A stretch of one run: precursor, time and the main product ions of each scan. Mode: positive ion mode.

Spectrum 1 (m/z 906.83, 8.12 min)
[903.62,20],[512.25,19],[430.91,41],[405.24,19],[362.93,33],[335.24,18],[294.94,29],[227.95,18],[226.95,100],[158.96,45]

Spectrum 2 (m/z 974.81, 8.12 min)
[724.76,26],[643.42,25],[499.91,32],[488.54,27],[430.91,31],[362.92,50],[226.95,100],[168.95,26],[158.96,63],[109.57,29]

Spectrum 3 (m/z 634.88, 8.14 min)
[351.43,27],[337.21,25],[329.11,25],[226.99,45],[226.95,100],[205.09,24],[161.01,26],[158.96,55],[152.71,24],[77.09,24]

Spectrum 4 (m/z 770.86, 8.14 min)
[745.45,12],[689.61,13],[392.17,16],[349.31,15],[267.12,12],[226.95,100],[225.15,16],[191.02,13],[158.96,32],[65.23,12]

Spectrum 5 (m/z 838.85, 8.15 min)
[775.47,13],[521.31,12],[430.92,23],[362.93,33],[294.94,26],[226.95,100],[158.97,24],[113.70,15],[106.96,12],[76.81,12]

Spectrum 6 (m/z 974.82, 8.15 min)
[665.57,27],[550.79,33],[498.92,31],[430.92,100],[375.22,33],[362.92,32],[226.95,60],[158.97,30],[133.59,26],[86.31,40]

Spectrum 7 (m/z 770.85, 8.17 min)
[770.68,19],[662.77,16],[651.63,19],[507.29,16],[475.28,16],[413.24,17],[352.87,17],[226.95,100],[158.96,42],[109.90,21]

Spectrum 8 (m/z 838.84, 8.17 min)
[810.03,16],[488.34,14],[430.91,35],[362.93,20],[294.93,22],[226.95,100],[210.15,19],[158.96,28],[120.47,15],[81.83,15]

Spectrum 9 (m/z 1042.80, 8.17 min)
[430.92,27],[363.93,19],[362.97,22],[362.93,24],[349.00,24],[238.06,20],[227.95,36],[226.95,100],[158.97,30],[80.37,21]

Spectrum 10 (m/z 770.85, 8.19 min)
[767.54,24],[502.29,13],[430.91,13],[362.93,22],[235.13,14],[226.95,100],[164.05,15],[158.96,42],[116.04,12],[78.60,13]

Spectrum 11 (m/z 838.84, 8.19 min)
[728.99,13],[431.94,13],[403.18,15],[362.93,19],[294.94,19],[241.12,15],[226.95,100],[159.97,14],[158.96,30],[53.28,16]

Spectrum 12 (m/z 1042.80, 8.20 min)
[768.99,23],[726.79,22],[566.91,24],[539.75,23],[498.90,24],[430.95,27],[430.92,65],[362.93,48],[271.17,22],[226.95,100]

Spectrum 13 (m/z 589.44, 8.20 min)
[589.42,100],[554.38,30],[553.37,28],[545.32,34],[456.30,28],[289.14,28],[263.13,31],[215.14,28],[189.97,28],[133.10,27]

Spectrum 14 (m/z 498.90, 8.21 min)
[496.38,21],[496.32,21],[408.20,22],[329.22,21],[322.86,34],[311.19,21],[298.91,21],[226.96,31],[158.96,100],[155.82,24]

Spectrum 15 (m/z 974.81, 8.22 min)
[805.16,35],[589.32,40],[495.34,29],[434.88,30],[430.92,88],[362.93,46],[294.96,35],[242.94,33],[226.95,100],[123.09,32]

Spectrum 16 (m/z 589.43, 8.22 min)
[589.43,100],[589.33,34],[587.45,34],[587.42,36],[587.40,40],[555.37,34],[554.38,42],[401.28,34],[386.21,35],[184.89,33]

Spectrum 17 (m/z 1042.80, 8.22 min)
[1042.72,23],[702.88,23],[566.89,23],[430.91,43],[362.93,31],[329.26,23],[310.14,23],[294.93,37],[226.95,100],[158.97,31]

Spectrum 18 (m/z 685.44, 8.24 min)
[685.44,100],[683.51,49],[683.28,32],[664.42,39],[615.08,34],[492.64,34],[341.17,38],[158.96,33],[123.32,34],[120.82,41]

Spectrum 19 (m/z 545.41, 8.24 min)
[545.41,100],[545.22,27],[543.33,27],[541.84,28],[522.69,28],[510.85,27],[282.16,26],[194.13,28],[115.07,34],[46.03,26]

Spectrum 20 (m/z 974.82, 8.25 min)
[908.72,13],[793.63,15],[689.76,15],[678.90,13],[430.92,24],[430.35,13],[427.31,12],[362.93,27],[226.95,100],[50.72,13]

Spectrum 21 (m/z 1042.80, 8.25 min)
[842.74,24],[566.91,65],[526.82,25],[498.91,25],[430.90,77],[366.87,25],[320.52,24],[226.95,100],[210.12,25],[158.96,26]

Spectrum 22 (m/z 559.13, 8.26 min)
[559.13,100],[557.39,68],[435.15,39],[298.91,51],[226.95,84],[222.90,47],[179.12,33],[162.94,55],[140.96,43],[135.01,41]

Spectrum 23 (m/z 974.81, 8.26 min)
[535.81,20],[498.90,25],[430.91,38],[363.92,27],[362.92,63],[309.13,19],[227.96,21],[226.95,100],[158.96,36],[113.81,21]

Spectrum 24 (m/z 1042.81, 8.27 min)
[820.33,16],[566.92,20],[498.90,21],[430.91,31],[362.93,50],[350.15,19],[256.88,18],[226.95,100],[196.10,21],[158.96,18]

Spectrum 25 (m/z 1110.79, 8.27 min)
[1000.70,39],[784.70,35],[430.93,34],[430.91,32],[430.90,34],[362.93,82],[226.95,100],[166.43,36],[95.33,41],[87.56,32]

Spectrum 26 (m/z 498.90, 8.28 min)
[497.34,41],[496.83,34],[482.27,35],[278.63,35],[235.12,38],[226.95,55],[182.89,32],[158.96,100],[117.51,34],[88.41,35]

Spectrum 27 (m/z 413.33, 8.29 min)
[413.32,100],[413.25,23],[413.18,17],[408.07,10],[372.15,19],[344.13,18],[275.15,12],[245.08,17],[183.00,22],[162.94,31]

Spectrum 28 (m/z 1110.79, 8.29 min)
[792.22,51],[592.56,38],[566.99,37],[431.91,36],[362.93,77],[237.11,33],[226.95,100],[159.27,49],[158.96,40],[90.32,32]

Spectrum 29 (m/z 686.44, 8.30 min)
[686.44,100],[683.61,34],[683.41,32],[682.78,32],[600.58,38],[427.14,33],[330.20,38],[329.25,32],[284.74,34],[226.95,43]

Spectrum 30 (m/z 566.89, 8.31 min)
[565.37,21],[565.29,21],[363.17,24],[362.87,27],[230.99,21],[230.93,21],[226.95,100],[159.96,38],[158.96,98],[136.41,21]

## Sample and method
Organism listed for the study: Actinomyces
MS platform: maXis
Dataset: ICBG Stuffs Upload
